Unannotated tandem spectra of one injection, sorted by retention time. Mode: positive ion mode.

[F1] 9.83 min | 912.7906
        mass     Relative
-------------------------
     88.1126          3.2
    339.2870          2.4
    575.5070          2.5
    597.4812          2.2
    599.4966          3.3
    601.5168        100.0
    603.5316         44.0
    613.4774          5.5
    615.4971          3.2
    625.5141          3.0
    895.7300         31.0

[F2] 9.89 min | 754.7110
        mass     Relative
-------------------------
    211.2040          2.2
    453.3901          8.4
    467.4082         27.1
    481.4236         99.9
    495.4390         94.1
    509.4550        100.0
    523.4744         19.4
    537.4854         82.1
    551.4985         11.5
    565.5174         24.0
    752.2783          3.4

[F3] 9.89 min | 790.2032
        mass     Relative
-------------------------
    184.0702         80.9
    185.0755         19.5
    491.4034          7.1
    523.4806         21.9
    551.4891         22.5
    551.5072        100.0
    601.5297         31.3
    605.5270          7.8
    756.5372         26.3
    772.7706         53.1

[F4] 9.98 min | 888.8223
        mass     Relative
-------------------------
     88.1130          2.4
    575.5052          2.2
    577.5168        100.0
    589.4803          2.4
    615.4982          4.3
    871.7379         20.1

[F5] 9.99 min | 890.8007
        mass     Relative
-------------------------
     88.1135          4.3
    493.3802          2.1
    517.4201          2.5
    573.4725          2.4
    573.4987          2.0
    575.4998          6.2
    577.5168         37.6
    578.5180         70.7
    579.5212        100.0
    591.4777          2.3
    591.5053          2.5
    603.5385          6.5
    616.4983          4.6
    617.4898          5.4
    617.5125          5.0
    619.5601          2.1
    855.7288          2.4
    873.7457         43.9

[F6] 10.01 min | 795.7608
        mass     Relative
-------------------------
    494.4218          2.7
    495.4370         46.4
    496.4413         75.0
    521.4517         56.2
    522.4581        100.0
    523.4695         15.8
    524.4708         35.5
    549.4855         36.6
    550.4879         87.5
    551.4976          2.6
    552.5060          6.4
    577.5192         20.2
    578.5187         65.2
    778.6967          4.3
    793.1896          2.6

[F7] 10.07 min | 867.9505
        mass     Relative
-------------------------
     88.1129        100.0
     89.1172         24.2
    116.1442         13.1
    563.7997         74.9
    564.7993         62.1
    565.7947         22.7
    565.8246         18.3
    573.4733         13.3
    578.5075         24.0
    579.5108         61.1
    580.5223         54.8
    597.4828         13.5
    597.4976         11.3
    607.5403         18.9
    611.8690         23.6
    612.8836         16.0
    850.7686         24.2
    853.7311         15.3

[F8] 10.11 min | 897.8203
        mass     Relative
-------------------------
    337.2724          5.9
    550.4872          8.0
    574.4868          7.3
    575.5005         27.4
    576.5031         46.0
    597.4843         32.0
    598.4878         59.0
    599.4996         44.3
    600.5022         79.6
    601.5152         38.6
    602.5193         70.1
    604.5318          9.1
    623.4998         10.9
    624.5038         26.1
    626.5190         12.2
    862.7308         14.7
    880.7413        100.0
    894.9007          6.2

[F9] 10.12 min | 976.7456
        mass     Relative
-------------------------
    604.5331          1.0
    648.4879          1.4
    851.7224          2.4
    891.7197          0.8
    894.7274          0.8
    941.8558          1.3
    941.9099          0.9
    959.7672          0.9
    959.7869          1.3
    959.8197          1.7
    973.6082          1.7
    976.7428        100.0

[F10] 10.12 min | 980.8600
        mass     Relative
-------------------------
    100.1129          1.0
    101.1104          0.6
    102.1280         13.5
    291.2319          1.7
    623.5152          1.2
    927.7852          1.5
    945.7840          1.8
    963.6544          1.1
    963.6888          2.2
    963.7230          5.6
    963.7563          3.0
    964.2632          1.2
    980.8469        100.0

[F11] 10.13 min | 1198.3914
        mass     Relative
-------------------------
     88.1139         13.6
     88.1238          2.7
   1198.3845        100.0

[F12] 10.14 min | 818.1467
        mass     Relative
-------------------------
    184.0736         45.7
    518.5263         30.7
    521.4493        100.0
    547.4729         78.8
    551.5034         55.4
    577.5296         48.6
    579.5225         48.6
    601.5262         99.1
    799.6786         38.1
    800.5583         85.8

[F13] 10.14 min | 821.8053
        mass     Relative
-------------------------
    519.4380          4.7
    520.4410          8.6
    521.4537         32.3
    522.4565         51.6
    523.4681         65.5
    524.4712         94.1
    547.4685         62.7
    548.4716        100.0
    549.4827         19.8
    550.4878         39.2
    575.5001         50.3
    576.5029         92.4
    577.5143          7.8
    578.5179         18.3
    603.5312          7.3
    604.5342         25.2
    804.7101         10.6
    819.1135          5.9

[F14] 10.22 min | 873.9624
        mass     Relative
-------------------------
    261.2208          6.6
    263.2370          9.2
    264.2406          4.6
    313.2735          5.8
    337.2739          4.1
    573.4854         32.2
    574.4887         48.6
    575.4996         72.0
    576.5028        100.0
    577.5154         24.8
    578.5181         37.1
    599.4997         63.0
    600.5037         92.1
    601.5177         18.9
    602.5176         37.1
    838.7335         18.1
    856.7419         95.7
    870.9817          8.6

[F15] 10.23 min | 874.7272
        mass     Relative
-------------------------
    262.2246          3.6
    263.2359          6.2
    264.2399          4.6
    573.4861         11.8
    574.4901         36.0
    575.4987         69.9
    576.5047         95.7
    577.5082         98.0
    578.5204         26.3
    579.5241         27.0
    599.5022         29.4
    600.5049         80.4
    601.5090         91.2
    602.5217         19.6
    603.5245         25.5
    839.7388         14.2
    857.7468        100.0
    871.9805          8.7

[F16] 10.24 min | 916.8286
        mass     Relative
-------------------------
     88.1134          8.3
    262.2523          1.3
    264.2658          0.7
    575.4984          1.3
    599.4976          3.1
    601.5171          4.7
    603.5321          3.9
    605.5447         27.5
    612.6047          2.6
    612.8799          0.7
    615.4949          0.8
    617.5168          1.0
    625.5170          0.6
    881.7545          2.1
    898.7852          0.6
    898.8463          2.0
    899.7676          6.0
    916.8215        100.0

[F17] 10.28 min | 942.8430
        mass     Relative
-------------------------
     88.1137         16.3
    100.1138          0.6
    601.5190          0.5
    631.5580          0.8
    925.7850          1.1
    939.8432          0.6
    942.8429        100.0

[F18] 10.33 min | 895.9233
        mass     Relative
-------------------------
     88.1135        100.0
     89.1171         30.8
    264.2696          4.5
    549.5001          6.4
    577.5109         12.2
    578.5212         27.2
    578.5624          8.7
    579.5291          9.1
    580.5381          5.2
    593.8517          4.8
    612.5933          6.5
    613.6066          5.5
    827.7094          5.2
    860.6824          4.6
    860.7099          8.3
    878.7012          7.6
    878.7706          7.0
    895.9171         15.1

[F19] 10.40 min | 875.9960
        mass     Relative
-------------------------
    239.2366          3.0
    263.2363          8.6
    264.2395          6.0
    265.2522          4.8
    313.2733          4.7
    339.2885          3.9
    574.4886          3.0
    575.4999         63.1
    576.5033         86.0
    577.5146         61.8
    578.5183         83.9
    601.5153         67.6
    602.5193        100.0
    603.5358         11.2
    604.5316         23.2
    840.7509          9.4
    858.7592         49.6
    872.9937          7.2

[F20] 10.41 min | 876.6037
        mass     Relative
-------------------------
    263.2367          4.8
    264.2405          4.1
    265.2510          4.1
    313.2743          2.6
    314.2768          2.6
    575.5022         42.6
    576.5048         92.3
    577.5094        100.0
    578.5198         86.7
    579.5231         84.3
    601.5177         37.0
    602.5209         94.5
    603.5236         99.7
    604.5367         10.2
    605.5400         12.5
    841.7516          7.9
    859.7643         43.9
    873.9877          6.9

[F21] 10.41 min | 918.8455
        mass     Relative
-------------------------
     88.1129          2.0
    612.8849          9.0
    613.8903        100.0
    614.8949         61.4
    615.8938          4.2
    918.8494         19.3

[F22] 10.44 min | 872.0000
        mass     Relative
-------------------------
    265.2687         37.1
    573.5059         36.4
    574.4798         36.4
    575.5070         63.8
    575.5324         45.6
    576.4978         45.6
    577.5150         18.3
    589.5112         64.6
    591.5056         37.0
    601.4985         32.6
    601.5303         69.9
    626.5293         19.0
    853.7654         55.5
    854.7087         50.0
    854.7431         44.4
    854.7740         33.3
    854.8345        100.0
    857.7588         66.8

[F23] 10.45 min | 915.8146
        mass     Relative
-------------------------
    599.4990          2.9
    601.5162          4.6
    603.5314          3.9
    610.8702         21.1
    611.8770        100.0
    612.8854         86.0
    613.8907         32.1
    614.8932          3.9
    883.7782          2.8
    897.8729          6.5
    915.8080         51.7

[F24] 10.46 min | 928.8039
        mass     Relative
-------------------------
    578.5238          4.8
    579.5195          5.6
    599.4957          7.5
    600.5009         22.3
    601.5103         27.1
    602.5178         38.9
    603.5232         46.0
    604.5322         18.0
    605.5411         20.1
    627.5275         19.7
    628.5347         66.0
    629.5406         86.8
    630.5518         63.2
    631.5555         76.3
    654.5551          7.3
    655.5534          6.7
    893.7853          9.0
    911.7951        100.0

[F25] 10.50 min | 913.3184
        mass     Relative
-------------------------
    287.2373          4.3
    591.5331         28.0
    592.5352         28.4
    608.8563         17.0
    609.8585         17.6
    610.8697         18.3
    611.8751         11.9
    612.8748          6.1
    613.5181          5.2
    613.8827          2.9
    614.5239          6.2
    625.5154          6.6
    626.5234          7.2
    894.8592          9.1
    895.7721          4.2
    895.8613         10.2
    896.7706         12.9
    913.3144        100.0

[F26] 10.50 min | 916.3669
        mass     Relative
-------------------------
    601.5106          3.6
    602.5137          5.2
    603.5253          4.8
    610.8719          9.0
    611.8757        100.0
    612.8818         83.9
    613.8892         28.0
    614.8901          4.0
    616.5364          6.3
    617.5447          8.4
    618.5504          6.1
    619.5567          6.5
    628.5378          2.1
    635.6640          3.0
    898.8762          2.0
    899.7906          6.5

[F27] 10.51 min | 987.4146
        mass     Relative
-------------------------
     88.1109         17.5
    102.1291         24.6
    103.0893          2.3
    116.1416          9.2
    264.2872          1.9
    603.5230          7.5
    603.5549          4.2
    605.5415         15.5
    649.5047          4.4
    651.5333          7.3
    829.7025         13.2
    882.8206          8.5
    882.9003         14.2
    905.7178         20.3
    905.7642         82.3
    987.4229        100.0

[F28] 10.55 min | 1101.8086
        mass     Relative
-------------------------
    223.0718          3.4
    281.0463          8.6
    282.0454          4.6
    341.0167          6.2
    355.0717         17.4
    357.0610          3.8
    371.1010         21.0
    372.0993          6.2
    373.0933          2.9
    429.0901          3.8
    430.0747          3.2
    431.0958          5.0
    445.1254         15.1
    446.1070          2.8
    850.7899          2.8
    855.7292          2.8
    883.7653          5.7
   1101.8132        100.0

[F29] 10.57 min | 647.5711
        mass     Relative
-------------------------
    119.0907          2.3
    151.1409          0.7
    215.1803          3.1
    279.2873          3.6
    359.2909          2.0
    367.3396         14.8
    369.3565         15.5
    647.5806        100.0

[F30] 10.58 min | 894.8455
        mass     Relative
-------------------------
     88.1133         13.5
    264.2738          3.0
    551.5366          2.0
    552.5042          6.1
    577.5247          1.8
    578.4897          1.6
    578.5236          5.4
    578.5551          1.6
    589.5318          3.1
    591.5366          2.6
    594.5442          2.1
    595.5616          4.2
    614.6120          1.3
    829.6655          3.7
    859.6877          1.9
    859.7131          2.2
    859.7501          5.4
    894.8362        100.0

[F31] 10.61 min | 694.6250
        mass     Relative
-------------------------
    147.1157          2.1
    189.1621          3.3
    216.1806          2.7
    234.2295          4.2
    260.2556          4.7
    369.3516         13.3
    370.3541         59.4
    371.3585        100.0
    372.3602         64.6
    373.3643         21.5
    579.5319         87.5
    677.5976          3.4
    694.6346         83.8

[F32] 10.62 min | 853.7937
        mass     Relative
-------------------------
    523.4781          0.9
    524.4739          1.4
    550.4954          1.0
    551.4987          3.7
    552.5053         11.4
    553.5063         16.0
    554.5120         10.1
    577.5154          2.7
    578.5215          9.6
    579.5243         27.6
    580.5275         25.9
    581.5334          0.6
    582.5443          1.0
    606.5590          0.6
    607.5670          1.0
    608.5632          1.8
    851.0248          0.6
    853.7946        100.0

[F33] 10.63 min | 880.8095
        mass     Relative
-------------------------
    550.4886          0.6
    576.5037          1.3
    577.5096          4.2
    578.5173         10.8
    579.5231         20.6
    580.5289         22.2
    581.5322         15.8
    582.5450          3.2
    583.5491          2.0
    603.5344          0.7
    604.5344          3.9
    605.5422         11.8
    606.5425         17.4
    607.5461         13.1
    609.5695          0.8
    863.7827          1.5
    877.9969          0.6
    880.8116        100.0

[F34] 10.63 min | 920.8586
        mass     Relative
-------------------------
     88.1122         10.5
    577.5197          3.5
    578.5243          3.6
    579.5406          1.2
    599.5127          1.0
    603.5289          1.9
    604.5336          1.4
    605.5612          1.0
    618.5552          0.6
    625.5120          0.8
    860.7774          0.7
    860.7921          1.8
    881.7561         15.8
    902.8542          1.2
    903.7430          0.7
    903.8703          2.0
    920.8547        100.0

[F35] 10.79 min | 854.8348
        mass     Relative
-------------------------
    551.5021         17.7
    552.5067         55.4
    553.5093         56.4
    579.5345         24.5
    580.5380         83.3
    581.5411        100.0
    608.5699          2.8
    609.5743          3.6

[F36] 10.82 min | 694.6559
        mass     Relative
-------------------------
    147.1163          2.7
    161.1321          2.6
    243.2107          2.3
    369.3508         43.8
    370.3550        100.0
    371.3582         62.9
    397.3839          4.3
    579.5369          7.4
    677.6133          2.3

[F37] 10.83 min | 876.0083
        mass     Relative
-------------------------
    574.4980          4.6
    575.5029         51.6
    576.5046         95.2
    577.5150         47.5
    578.5233         99.4
    590.5541          3.8
    601.5125         40.7
    601.5577          4.8
    602.5192        100.0
    604.5518          7.2
    858.7665         23.4
    873.0129          3.6

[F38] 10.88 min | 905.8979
        mass     Relative
-------------------------
    575.5000          3.6
    576.5061          6.6
    577.5164          2.5
    578.5211          5.0
    603.5331         48.3
    604.5369         85.7
    605.5491         54.6
    606.5521        100.0
    607.5647         13.1
    608.5680         25.2
    631.5649          4.8
    632.5678         12.8
    888.8094          6.7
    902.9446          2.8

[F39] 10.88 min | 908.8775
        mass     Relative
-------------------------
     59.0644          5.5
    577.5159         18.7
    578.5262         50.3
    579.5211         58.4
    603.5477          6.5
    604.5434         19.5
    605.5472         40.5
    606.5500         94.0
    607.5568        100.0
    608.5676         86.1
    609.5688         82.2
    610.5654          9.3
    611.5756          6.8
    633.5851         18.9
    634.5789         32.2
    635.5848         46.2
    891.8583          7.0
    905.9529          6.4

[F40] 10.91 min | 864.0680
        mass     Relative
-------------------------
    562.5107          8.5
    563.5367         49.2
    564.5098          8.5
    564.5402         88.2
    564.5859          7.6
    565.5523          6.7
    566.5355          2.5
    577.5091         14.6
    578.5160         26.9
    589.5494         55.9
    589.5961          3.2
    590.5567        100.0
    592.5529          2.6
    604.5599          6.2
    606.5635          2.6
    782.5609          3.0
    846.7953         38.3
    846.8597          2.3

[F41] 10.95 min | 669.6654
        mass     Relative
-------------------------
    147.1159          2.8
    161.1325          3.1
    243.2102          2.1
    369.3512         69.8
    370.3548        100.0

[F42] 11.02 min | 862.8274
        mass     Relative
-------------------------
    537.5124          1.7
    561.5224          7.5
    563.5409         44.7
    565.5523         51.6
    575.4987         13.8
    577.5215         10.1
    579.5294          2.3
    589.5004          2.7
    589.5572         80.8
    591.5694         14.7
    603.5374          4.1
    605.5447          2.2
    617.5792          4.0
    827.8937          2.0
    845.7364          2.9
    845.7933         14.7
    845.8533          1.7
    862.8195        100.0

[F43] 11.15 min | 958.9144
        mass     Relative
-------------------------
    263.2366          2.3
    573.4863          8.8
    575.5031          3.6
    601.5169         97.0
    603.5342          7.2
    657.5785          7.5
    659.5951        100.0
    661.6116         95.4
    663.6262          6.4
    685.6088          9.9
    687.6276          6.1
    923.8381          3.2
    941.8492         18.6
    955.8082          3.7

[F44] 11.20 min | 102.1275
        mass     Relative
-------------------------
     58.0680         14.1
     60.0480         69.7
     60.0845         35.6
     72.0832          1.8
     74.0984          8.8
     84.0838          1.4
    102.1294        100.0

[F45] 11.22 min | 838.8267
        mass     Relative
-------------------------
    184.0712          3.7
    369.3447          4.5
    495.4518          3.3
    537.5196         23.0
    537.5615          3.5
    551.4968         14.4
    565.5550        100.0
    593.5771          6.1
    621.6119          3.1
    761.5069         18.9
    773.5067          4.4
    773.5544          5.9
    778.6186         12.3
    779.6022          4.2
    791.5552         10.8
    821.5902          2.9
    821.7864          8.4
    821.8359          7.9

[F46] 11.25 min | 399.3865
        mass     Relative
-------------------------
     95.0859          1.6
    107.0862          2.0
    135.1194          2.3
    136.1197          1.6
    147.1147          2.8
    148.1222          1.9
    161.1323          2.0
    162.1348          2.2
    175.1453          2.0
    176.1502          2.3
    199.0722          1.5
    244.2159          1.6
    245.2144          2.2
    258.2317          2.3
    299.1613          2.5
    381.3062          1.6
    381.3196          1.7
    399.3888        100.0

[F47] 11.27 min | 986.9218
        mass     Relative
-------------------------
    575.5035          0.9
    577.5168          1.0
    601.5168          4.8
    603.5324         17.3
    631.5629          2.1
    659.5970          2.3
    664.6364          0.8
    685.6102          2.1
    687.6257         35.9
    689.6442          6.0
    713.6431          2.0
    969.8766          3.5
    986.9084        100.0

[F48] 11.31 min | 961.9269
        mass     Relative
-------------------------
    575.5016          5.0
    576.5026          7.6
    578.5201          2.6
    603.5329         33.8
    604.5361         56.2
    659.5970          4.5
    660.5992         10.9
    661.6106         48.8
    662.6142        100.0
    663.6242          6.9
    664.6300         13.5
    687.6260          4.0
    688.6295         10.8
    690.6408          2.1
    944.8701          5.7
    958.8240          2.9

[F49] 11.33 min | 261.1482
        mass     Relative
-------------------------
     54.9888         12.8
     71.9504         11.7
     93.0704         13.3
     98.9746        100.0
     99.9773         36.2
    107.0865         10.7
    140.0008         12.2
    140.0200          8.2
    141.0107         24.6
    141.0423         32.8
    159.0017          8.7
    159.0318         46.9
    160.0325         17.5
    178.0529         13.8
    201.0585         14.7
    201.1035         19.6
    242.9686         21.5
    261.1466          8.4

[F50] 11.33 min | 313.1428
        mass     Relative
-------------------------
     65.0416          2.7
     91.0556         62.9
    149.0223        100.0
    175.1522          2.7
    189.1723          2.3
    205.0846         25.1
    239.0688          3.2
    260.0971          2.0
    269.0355          8.5
    296.1818          2.9
    313.1435         34.7

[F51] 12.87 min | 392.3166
        mass     Relative
-------------------------
     57.0726          2.2
     71.0873          3.4
    113.1328          2.2
    149.0230        100.0
    150.0263         51.0
    167.0337         12.5
    168.0368          6.6
    262.1509          2.3
    279.1596          3.6
    280.1621          7.1

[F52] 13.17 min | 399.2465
        mass     Relative
-------------------------
    102.1270          2.3
    173.0942          7.5
    180.9789          3.2
    199.0705          9.9
    255.1940          2.5
    256.9610         20.4
    279.0582          6.0
    299.1477          3.9
    299.1616         14.7
    338.9682         51.3
    339.1559          6.1
    363.3057          5.6
    381.3162         35.0
    381.3513          2.3
    382.2370          4.7
    382.3032          2.6
    382.3698          8.6
    399.2499        100.0

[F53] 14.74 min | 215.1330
        mass     Relative
-------------------------
     54.9389          2.1
     69.9621          9.0
     71.9417          5.8
     89.0355         10.2
    113.9506        100.0
    131.0813         21.9
    131.9610         14.3
    141.9562          2.3
    154.9766         80.7
    155.1144          2.9
    155.9965          4.1
    156.0799          2.3
    173.0926          3.2
    173.1280         41.8
    173.9840          2.0
    174.0071          8.2
    198.1305          6.0
    215.1352         26.3

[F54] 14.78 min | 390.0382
        mass     Relative
-------------------------
    201.1463         10.4
    229.1825         13.7
    263.0106         12.8
    264.0279          9.2
    266.9968         25.8
    271.9461         13.0
    294.9185         27.1
    307.1761          9.9
    346.0306         18.9
    348.9941          8.4
    349.0589          9.5
    355.0708        100.0
    355.2841         79.8
    357.0722         18.1
    373.0830         17.4
    373.1014         20.7
    373.2287          8.7
    373.3129         39.3

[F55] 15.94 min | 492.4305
        mass     Relative
-------------------------
     60.0836          2.3
    102.1282        100.0
    251.0453          2.8
    307.1081          3.6
    363.1720         11.1
    419.2334          7.5
    475.2991         13.4

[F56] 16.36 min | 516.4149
        mass     Relative
-------------------------
     55.0208          1.8
     57.0706          1.3
     88.1158          1.9
     89.0050          2.3
    115.0220          2.9
    143.0163         16.4
    144.0164          2.0
    327.2525         17.3
    329.2133          6.8
    330.2134         15.8
    355.2656          3.9
    355.2877         14.5
    516.4141        100.0

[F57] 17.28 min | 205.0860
        mass     Relative
-------------------------
     78.9531         13.2
     84.9974         34.3
     87.0452         12.6
    103.0061         22.6
    119.9777         15.3
    122.9409         39.7
    127.9551         54.7
    128.9557         31.7
    145.0161         11.2
    145.0522         28.6
    149.0195         14.2
    163.9675        100.0
    169.9660         88.5
    170.0847         14.6
    170.9669         86.3
    186.9918         61.0
    187.9913         45.9
    188.0995         14.0

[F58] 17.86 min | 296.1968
        mass     Relative
-------------------------
     59.0508          7.1
     84.0827          6.8
     88.0761         12.1
    149.0219         71.7
    166.0079         33.0
    170.0897          8.5
    184.0183         29.2
    195.0743          7.2
    205.0842         13.9
    212.1046          8.6
    213.1254          8.0
    240.0811         21.6
    251.1823          5.8
    254.1476         21.2
    254.1856          5.8
    279.1780         57.7
    279.2291          5.8
    296.1981        100.0

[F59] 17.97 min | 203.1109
        mass     Relative
-------------------------
     60.0430          4.3
     82.0556          3.4
     82.9989         98.4
     84.0017          6.3
     84.9960          4.6
    101.0093         75.0
    101.9484          8.4
    102.0916         17.1
    125.0263         11.8
    128.9541          5.7
    142.9230         11.9
    143.0237         20.8
    143.0538        100.0
    161.0582         11.1
    161.0931          4.7
    162.0161          3.2
    185.0548         10.2
    203.1110         38.5

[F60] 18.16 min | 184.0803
        mass     Relative
-------------------------
     59.0628          7.9
     82.9984        100.0
     84.0797          8.9
     85.0388          2.1
    101.0074         37.8
    101.1091         19.6
    101.9664          5.8
    124.0239         56.6
    125.1117          3.2
    142.0350          9.5
    142.0668          2.7
    142.0998          3.4
    142.1046          2.3
    142.9727          3.4
    143.0186          5.9
    143.0533         46.3
    161.0580          3.6
    184.0822         13.4

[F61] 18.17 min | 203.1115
        mass     Relative
-------------------------
     82.9996        100.0
    100.9762          4.5
    101.0081         72.5
    101.9510          7.5
    102.0960          4.4
    111.0090          4.6
    142.0729          4.5
    142.9766          3.9
    143.0170         14.7
    143.0535         76.1
    143.0791          2.6
    161.0915          6.0
    161.0982          5.8
    161.9611          2.8
    161.9713          3.4
    162.0322          2.8
    163.0507          2.8
    203.1129         35.4

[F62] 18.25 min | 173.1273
        mass     Relative
-------------------------
     71.9428         13.8
     86.0631         10.1
     89.0336         35.0
     95.0535          5.3
    112.9233         57.1
    113.9504         32.3
    113.9570          5.1
    114.0368          7.6
    131.0824        100.0
    131.1034         16.7
    131.9622          6.2
    154.9086          5.1
    154.9320         47.4
    154.9789         33.8
    155.0680          5.1
    155.1054          5.1
    170.9721          7.1
    173.1269         87.2

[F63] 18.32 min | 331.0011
        mass     Relative
-------------------------
     91.0538         31.8
     92.0590         16.7
     98.9843         99.2
    149.0220         45.0
    150.0258         30.9
    174.9908         14.6
    176.9879         41.0
    205.0869          8.3
    206.0867         12.1
    211.0717          4.1
    252.9044          4.5
    252.9964         39.6
    254.9932         19.9
    270.9130          4.1
    270.9699          6.7
    314.1449         63.8
    314.2049          3.3
    331.0007        100.0

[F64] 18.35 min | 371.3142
        mass     Relative
-------------------------
    101.0587          9.0
    111.0457         30.0
    129.0529         45.6
    147.0644         16.3
    210.1168          5.8
    232.8794          9.1
    241.1791         20.2
    243.1512          6.2
    259.1938         12.9
    266.9944         22.4
    289.9785          6.8
    311.0497          9.7
    336.3127         14.6
    354.2033          8.5
    354.3379         33.8
    354.3622          5.6
    355.0627         10.3
    371.3184        100.0

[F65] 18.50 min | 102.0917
        mass     Relative
-------------------------
     58.0684          2.2
     60.0474        100.0
     60.0838         10.6
    102.0932         65.2

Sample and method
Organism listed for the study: Homo sapiens
Dataset: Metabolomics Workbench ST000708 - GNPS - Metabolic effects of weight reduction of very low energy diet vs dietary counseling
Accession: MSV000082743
